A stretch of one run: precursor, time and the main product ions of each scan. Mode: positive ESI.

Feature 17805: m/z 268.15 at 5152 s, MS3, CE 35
> [212.1485, 9999]
> [252.0277, 749]

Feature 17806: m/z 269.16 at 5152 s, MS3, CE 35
> [213.1382, 9999]
> [212.1322, 5073]
> [253.2212, 730]
> [184.1748, 543]
> [197.0318, 306]
> [194.5346, 267]
> [252.0027, 233]

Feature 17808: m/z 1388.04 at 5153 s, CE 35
> [886.0468, 9999]

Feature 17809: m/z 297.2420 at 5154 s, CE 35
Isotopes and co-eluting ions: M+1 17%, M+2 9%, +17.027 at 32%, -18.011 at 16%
> [279.1398, 9999]
> [239.0711, 1329]
> [225.0760, 727]
> [261.2769, 658]
> [213.2187, 573]
> [237.2856, 572]
> [251.1550, 454]
> [196.9638, 412]
> [288.2692, 401]
> [183.0899, 385]
> [211.2319, 344]
> [243.0759, 292]
> [168.9651, 227]
> [233.1257, 226]

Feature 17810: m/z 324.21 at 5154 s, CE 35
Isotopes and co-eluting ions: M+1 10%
> [268.2379, 9999]

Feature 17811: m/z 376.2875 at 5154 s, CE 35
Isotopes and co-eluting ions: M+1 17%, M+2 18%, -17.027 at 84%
> [341.1093, 9999]
> [358.2168, 8998]
> [367.9336, 2164]
> [359.4120, 1406]
> [363.7767, 1254]
> [344.2413, 1175]
> [299.1000, 1046]
> [261.1800, 1030]
> [286.1315, 820]
> [327.3401, 774]
> [186.2022, 771]
> [317.2206, 737]
> [268.2988, 716]
> [313.1402, 606]

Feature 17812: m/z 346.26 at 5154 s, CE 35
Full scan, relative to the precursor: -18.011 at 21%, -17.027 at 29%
> [328.3682, 9999]
> [310.2516, 4792]
> [279.2964, 4360]
> [337.2641, 2043]
> [293.3239, 1959]
> [243.1019, 1284]
> [251.1291, 1105]
> [197.2538, 1049]
> [185.1091, 964]
> [265.7701, 915]
> [235.2620, 911]
> [305.1269, 904]
> [169.0906, 868]
> [199.0735, 849]

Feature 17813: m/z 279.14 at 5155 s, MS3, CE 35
> [261.0964, 9999]
> [243.2609, 4545]
> [251.2703, 2510]
> [237.1813, 2496]
> [159.1216, 2315]
> [221.2776, 2186]
> [121.0690, 2092]
> [109.1533, 1946]
> [187.3972, 1545]
> [203.1792, 1528]
> [205.0212, 1455]
> [264.2411, 1360]
> [122.9729, 1339]
> [167.9163, 1295]

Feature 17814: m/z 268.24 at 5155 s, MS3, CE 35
> [212.1562, 9999]
> [252.2693, 668]
> [218.9776, 381]
> [184.0683, 343]
> [209.2391, 255]

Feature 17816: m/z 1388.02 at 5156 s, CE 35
> [1279.6016, 9999]
> [637.3415, 6806]

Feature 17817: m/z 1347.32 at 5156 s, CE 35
> [1301.6567, 9999]

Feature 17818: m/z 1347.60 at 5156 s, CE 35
> [1306.4642, 9999]
> [747.9109, 1496]

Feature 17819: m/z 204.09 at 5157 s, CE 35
> [168.0034, 9999]
> [113.9634, 8949]
> [186.0376, 3823]
> [137.9790, 2920]
> [125.9989, 1997]
> [155.9293, 1926]
> [144.0069, 1712]
> [95.9189, 1562]
> [150.0198, 382]

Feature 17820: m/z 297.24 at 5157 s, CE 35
> [279.1974, 9999]
> [239.1517, 1316]
> [261.0315, 810]
> [225.2253, 465]
> [237.1782, 425]
> [168.9298, 327]
> [175.2041, 246]
> [183.0383, 231]
> [288.1803, 222]
> [241.1456, 208]

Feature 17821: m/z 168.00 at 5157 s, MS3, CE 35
> [126.0379, 9999]
> [149.9822, 7455]
> [109.9441, 7377]
> [138.0797, 1369]
> [127.0968, 1312]
> [83.8181, 357]
> [68.8880, 275]
> [124.6543, 270]
> [99.0456, 257]

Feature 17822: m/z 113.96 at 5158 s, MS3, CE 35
> [95.9612, 9999]

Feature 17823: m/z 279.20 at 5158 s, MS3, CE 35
> [261.1273, 9999]
> [221.2112, 5410]
> [237.1485, 3681]
> [251.0222, 2600]
> [233.3090, 2469]
> [117.4191, 1715]
> [243.2967, 1683]
> [109.0947, 1492]
> [168.7989, 1477]
> [99.0050, 1167]
> [201.0913, 1144]
> [135.0425, 1091]
> [195.1606, 1055]
> [203.3556, 1045]

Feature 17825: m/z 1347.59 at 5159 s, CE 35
> [1302.4337, 9999]
> [660.0632, 2250]
> [756.5953, 2087]
> [551.9559, 1654]
> [1311.2334, 1053]

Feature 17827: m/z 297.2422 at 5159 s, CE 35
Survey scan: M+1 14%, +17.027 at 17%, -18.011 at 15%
> [279.1367, 9999]
> [239.2511, 1460]
> [197.1427, 1401]
> [261.2346, 1400]
> [211.2047, 854]
> [237.2309, 793]
> [250.9713, 782]
> [243.2444, 746]
> [203.1043, 471]
> [233.1343, 427]
> [182.8699, 388]
> [94.9516, 377]
> [255.1746, 333]
> [280.1870, 319]

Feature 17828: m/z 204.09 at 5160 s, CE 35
> [167.9075, 9999]
> [113.9696, 6811]
> [137.9271, 3112]
> [185.9730, 3078]
> [125.8927, 2409]
> [95.9167, 2047]
> [156.0476, 1371]
> [144.0024, 1180]
> [149.9524, 774]
> [162.0387, 374]
> [96.9350, 365]
> [162.8558, 242]
> [121.9882, 203]

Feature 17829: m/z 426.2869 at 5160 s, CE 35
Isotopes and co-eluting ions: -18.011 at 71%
> [408.2180, 9999]
> [380.3112, 4328]
> [335.9378, 3276]
> [390.7367, 3193]
> [385.0633, 3110]
> [407.4734, 2224]
> [339.2693, 1874]
> [342.2863, 1485]
> [417.0717, 1396]
> [336.7527, 1391]
> [219.9327, 1271]
> [201.1415, 1155]
> [361.8044, 1151]
> [296.1555, 1102]

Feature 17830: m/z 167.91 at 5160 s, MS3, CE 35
> [109.9478, 9999]
> [125.8767, 9877]
> [150.0224, 8207]
> [137.9067, 1542]
> [127.0216, 1117]
> [68.9834, 715]
> [108.9079, 630]
> [83.6978, 499]
> [123.5364, 414]
> [97.6743, 313]
> [140.1989, 313]
> [121.5158, 216]

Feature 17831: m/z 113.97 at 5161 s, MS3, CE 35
> [96.0510, 9999]

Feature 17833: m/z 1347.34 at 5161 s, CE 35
> [1050.7788, 9999]
> [745.5072, 1893]

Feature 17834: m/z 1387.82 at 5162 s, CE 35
> [975.2321, 9999]
> [645.1078, 2759]

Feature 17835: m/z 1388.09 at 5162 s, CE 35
> [387.2323, 9999]
> [1385.9824, 5283]
> [554.7133, 4794]
> [701.4677, 4790]

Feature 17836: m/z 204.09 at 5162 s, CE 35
> [167.9893, 9999]
> [113.9868, 6850]
> [186.0782, 4943]
> [126.0058, 2037]
> [137.9284, 1844]
> [156.0416, 1393]
> [95.8857, 1220]
> [143.9555, 1092]
> [126.9963, 613]
> [173.8740, 596]
> [150.0074, 351]
> [162.0924, 320]
> [144.9366, 269]

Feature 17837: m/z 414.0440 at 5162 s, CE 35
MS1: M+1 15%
> [324.0768, 9999]
> [395.2957, 1391]
> [396.1461, 1380]
> [293.9760, 822]
> [368.3025, 568]
> [365.2318, 463]
> [265.3171, 437]
> [303.3039, 370]
> [171.1239, 320]
> [297.0109, 297]
> [357.8184, 289]
> [319.2997, 264]
> [339.3558, 261]
> [355.2933, 248]

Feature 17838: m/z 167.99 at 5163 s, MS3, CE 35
> [109.9824, 9999]
> [125.9967, 9628]
> [149.9196, 8290]
> [137.8559, 2162]
> [52.5548, 1808]
> [57.9625, 758]
> [97.9576, 596]

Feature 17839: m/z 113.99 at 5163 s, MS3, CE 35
> [95.8908, 9999]
> [72.1976, 221]

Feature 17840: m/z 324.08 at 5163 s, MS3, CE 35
> [287.9940, 9999]
> [305.9565, 4052]
> [233.9578, 3542]
> [270.1368, 2802]
> [239.7059, 1575]
> [216.1557, 663]
> [197.8194, 647]

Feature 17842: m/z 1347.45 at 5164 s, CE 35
> [705.6834, 9999]

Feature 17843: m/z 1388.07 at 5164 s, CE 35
> [1200.9708, 9999]
> [1255.4573, 8451]
> [448.4516, 5429]
> [827.1728, 3703]
> [500.2949, 3691]

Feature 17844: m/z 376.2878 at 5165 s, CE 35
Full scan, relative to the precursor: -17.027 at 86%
> [341.3951, 9999]
> [358.9068, 8027]
> [327.1762, 5707]
> [286.0073, 4511]
> [348.1580, 3603]
> [340.7388, 2964]
> [291.2314, 2402]
> [349.1870, 1974]
> [328.3924, 1659]
> [132.8763, 1424]
> [316.0749, 1416]
> [231.2793, 1394]
> [357.7628, 1327]
> [334.9617, 1302]

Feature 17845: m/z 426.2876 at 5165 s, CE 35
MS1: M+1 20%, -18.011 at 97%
> [408.0895, 9999]
> [391.0039, 2971]
> [332.2079, 2734]
> [380.3241, 2571]
> [304.3004, 2147]
> [278.0769, 1970]
> [382.2324, 1836]
> [375.2409, 1130]
> [358.9398, 968]
> [189.0419, 855]
> [233.1045, 796]
> [395.2159, 774]
> [170.9886, 700]
> [216.9366, 635]

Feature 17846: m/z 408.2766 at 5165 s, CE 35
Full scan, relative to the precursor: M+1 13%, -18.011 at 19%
> [390.0139, 9999]
> [390.9633, 7870]
> [323.3941, 2313]
> [373.0403, 2113]
> [305.1313, 1900]
> [123.0253, 1527]
> [284.9825, 1426]
> [281.7619, 1337]
> [405.3018, 1262]
> [201.0362, 1140]
> [176.9399, 1053]
> [387.2013, 1022]
> [146.8282, 944]
> [364.2715, 864]

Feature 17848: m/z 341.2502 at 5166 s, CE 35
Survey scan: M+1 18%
> [323.3516, 9999]
> [247.0629, 547]
> [245.2119, 536]
> [120.9928, 524]
> [299.2670, 359]
> [149.1363, 353]
> [210.9878, 330]
> [135.0663, 316]
> [205.1400, 311]
> [196.1617, 311]

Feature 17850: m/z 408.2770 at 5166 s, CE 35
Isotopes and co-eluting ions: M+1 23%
> [390.3163, 9999]
> [391.0612, 5356]
> [341.3365, 2900]
> [323.2008, 2866]
> [351.1923, 1948]
> [358.9799, 1897]
> [355.2002, 1822]
> [255.1820, 1155]
> [287.1489, 1078]
> [337.2100, 1029]
> [295.2313, 961]
> [318.7904, 921]
> [121.1029, 640]
> [333.3166, 607]

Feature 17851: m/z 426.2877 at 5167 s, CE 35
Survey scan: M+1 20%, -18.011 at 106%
> [408.2531, 9999]
> [380.2315, 2531]
> [407.2318, 2287]
> [352.1706, 1340]
> [178.9615, 1240]
> [411.3387, 958]
> [219.2180, 940]
> [353.2152, 875]
> [201.9484, 779]
> [410.3037, 773]
> [284.8187, 735]
> [330.2956, 637]
> [281.2850, 581]
> [396.4552, 578]

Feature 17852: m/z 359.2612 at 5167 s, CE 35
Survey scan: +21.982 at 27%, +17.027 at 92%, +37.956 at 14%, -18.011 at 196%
> [341.2829, 9999]
> [251.2976, 1795]
> [326.2538, 408]
> [323.3473, 370]
> [344.0987, 276]
> [343.0763, 227]
> [315.3331, 221]
> [233.1151, 205]

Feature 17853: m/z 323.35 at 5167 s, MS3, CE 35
> [305.2438, 9999]
> [182.9956, 4753]
> [197.0553, 4580]
> [247.2361, 4438]
> [295.4556, 2179]
> [169.0327, 2040]
> [245.2968, 1706]
> [157.0363, 1213]
> [243.1156, 1008]
> [121.2444, 986]
> [129.0190, 968]
> [179.2835, 850]
> [205.3209, 790]
> [142.9575, 770]

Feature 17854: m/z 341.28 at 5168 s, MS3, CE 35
> [323.3720, 9999]
> [247.1288, 8729]
> [189.1273, 5584]
> [251.3518, 4831]
> [217.2708, 3326]
> [233.2697, 2999]
> [135.0024, 2868]
> [196.9973, 2858]
> [149.2901, 2764]
> [324.3041, 2151]
> [173.2624, 2074]
> [221.2556, 1881]
> [284.0758, 1577]
> [137.1498, 1308]

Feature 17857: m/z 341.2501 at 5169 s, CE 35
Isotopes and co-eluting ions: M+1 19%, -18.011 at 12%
> [323.3778, 9999]
> [247.2966, 882]
> [305.1087, 495]
> [245.1451, 483]
> [182.9485, 464]
> [225.0108, 344]
> [121.1384, 302]
> [134.9394, 267]
> [169.1571, 262]
> [219.1570, 253]
> [296.1736, 233]
> [167.0171, 226]
> [223.0594, 205]

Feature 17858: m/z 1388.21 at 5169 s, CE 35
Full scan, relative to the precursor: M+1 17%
> [765.4762, 9999]

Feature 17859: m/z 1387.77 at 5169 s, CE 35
> [917.8900, 9999]
> [1351.5104, 7221]
> [740.5084, 5004]

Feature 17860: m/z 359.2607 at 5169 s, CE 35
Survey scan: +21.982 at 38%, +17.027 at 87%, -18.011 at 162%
> [341.4045, 9999]
> [251.1917, 2697]
> [265.1857, 2120]
> [328.1455, 1553]
> [323.3673, 1022]
> [209.1637, 867]
> [292.3564, 826]
> [196.9723, 727]
> [180.7978, 346]
> [338.8468, 335]
> [275.3239, 331]
> [155.1601, 296]
> [299.1499, 289]
> [187.1460, 281]

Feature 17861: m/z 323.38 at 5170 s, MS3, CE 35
> [305.3087, 9999]
> [183.1199, 7797]
> [197.2027, 4528]
> [121.0026, 2151]
> [247.1866, 2118]
> [170.9705, 1935]
> [287.2499, 1864]
> [149.0164, 1650]
> [245.1854, 1612]
> [155.0360, 1317]
> [168.9344, 1158]
> [193.1638, 1130]
> [150.8852, 1056]
> [160.8936, 1050]

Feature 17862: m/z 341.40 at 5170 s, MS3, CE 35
> [323.2598, 9999]
> [233.2780, 4199]
> [149.0812, 2129]
> [123.1873, 1909]
> [251.3132, 1710]
> [133.0458, 1616]
> [135.1417, 1082]
> [120.6791, 948]
> [110.8981, 895]
> [170.9802, 673]
> [146.9366, 630]
> [297.5996, 618]
> [187.2912, 538]
> [259.1764, 459]

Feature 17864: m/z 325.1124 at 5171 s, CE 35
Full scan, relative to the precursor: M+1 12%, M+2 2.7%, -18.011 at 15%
> [268.1649, 9999]
> [269.2188, 5537]
> [289.0209, 4846]
> [307.0786, 1979]
> [271.0153, 1581]
> [288.3550, 1498]
> [258.7308, 1047]
> [162.9181, 806]
> [144.9650, 504]
> [199.1421, 409]
> [247.2903, 389]
> [297.1691, 259]
> [308.2569, 256]
> [212.2129, 255]

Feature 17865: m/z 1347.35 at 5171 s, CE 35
> [1088.5066, 9999]
> [1328.6853, 6235]
> [1329.5996, 3354]
> [368.2492, 3213]
> [1303.7981, 1643]

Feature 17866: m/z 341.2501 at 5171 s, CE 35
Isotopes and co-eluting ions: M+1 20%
> [323.2733, 9999]
> [247.2735, 871]
> [120.9999, 478]
> [135.0989, 445]
> [245.1757, 350]
> [305.3221, 240]
> [147.0413, 213]
> [259.1595, 207]

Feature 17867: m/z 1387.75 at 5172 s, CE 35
> [1346.7676, 9999]
> [1158.1443, 1550]
> [1256.9199, 1120]
> [418.8141, 835]
> [1345.3595, 659]

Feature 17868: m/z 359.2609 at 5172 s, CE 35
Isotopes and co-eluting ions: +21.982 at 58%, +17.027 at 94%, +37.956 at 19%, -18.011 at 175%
> [341.3179, 9999]
> [340.6796, 2239]
> [251.2344, 1669]
> [265.1903, 1232]
> [245.2511, 702]
> [247.1751, 557]
> [344.0508, 381]
> [331.3571, 341]
> [173.1563, 341]
> [275.1592, 334]
> [175.0131, 305]
> [252.9066, 277]
> [156.8419, 271]
> [200.9461, 264]

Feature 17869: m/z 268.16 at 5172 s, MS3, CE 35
> [212.0257, 9999]
> [182.9278, 360]
> [184.0441, 335]
> [212.7469, 253]
> [119.8989, 215]

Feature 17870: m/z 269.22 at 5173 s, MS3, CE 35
> [213.1299, 9999]
> [212.2499, 3764]
> [253.2029, 2026]

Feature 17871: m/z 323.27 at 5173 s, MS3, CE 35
> [183.0627, 9999]
> [305.3096, 9730]
> [197.0579, 6845]
> [168.9839, 6713]
> [245.2695, 4502]
> [295.4286, 3493]
> [287.3569, 2527]
> [206.9632, 2203]
> [167.1069, 1886]
> [149.2069, 1684]
> [154.9079, 1560]
> [157.0234, 1416]
> [247.2335, 1219]
> [223.0657, 1207]

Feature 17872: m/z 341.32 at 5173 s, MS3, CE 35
> [323.3780, 9999]
> [251.2497, 3942]
> [173.0816, 3344]
> [159.0703, 2241]
> [233.2122, 1482]
> [162.9999, 1306]
> [258.2895, 1219]
> [221.2186, 1126]
> [227.2827, 1081]
> [118.9039, 972]
> [186.9567, 959]
> [135.1071, 835]
> [211.1272, 806]
> [185.1199, 665]

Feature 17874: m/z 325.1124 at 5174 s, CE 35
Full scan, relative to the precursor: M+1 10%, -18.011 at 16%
> [268.1427, 9999]
> [288.8951, 4941]
> [269.1095, 4895]
> [307.0602, 1518]
> [271.0421, 1367]
> [288.2906, 1095]
> [258.7261, 807]
> [162.9221, 682]
> [212.1293, 660]
> [253.1246, 369]
> [216.9764, 211]

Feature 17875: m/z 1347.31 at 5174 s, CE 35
> [1195.9534, 9999]
> [1105.7251, 8759]

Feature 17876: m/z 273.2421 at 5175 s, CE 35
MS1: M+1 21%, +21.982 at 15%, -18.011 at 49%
> [255.1525, 9999]
> [191.0248, 1017]
> [237.0359, 963]
> [225.1714, 929]
> [92.9042, 875]
> [232.1355, 565]
> [230.2606, 533]
> [231.2161, 526]
> [180.9868, 394]
> [118.1008, 385]
> [108.9253, 341]
> [132.8281, 337]
> [229.0509, 310]
> [245.2918, 286]

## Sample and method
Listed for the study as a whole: food metagenome, blank sample
Acquired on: LTQ-FT (Thermo Fisher Scientific)
Run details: food: Honey; organism: food metagenome
Dataset: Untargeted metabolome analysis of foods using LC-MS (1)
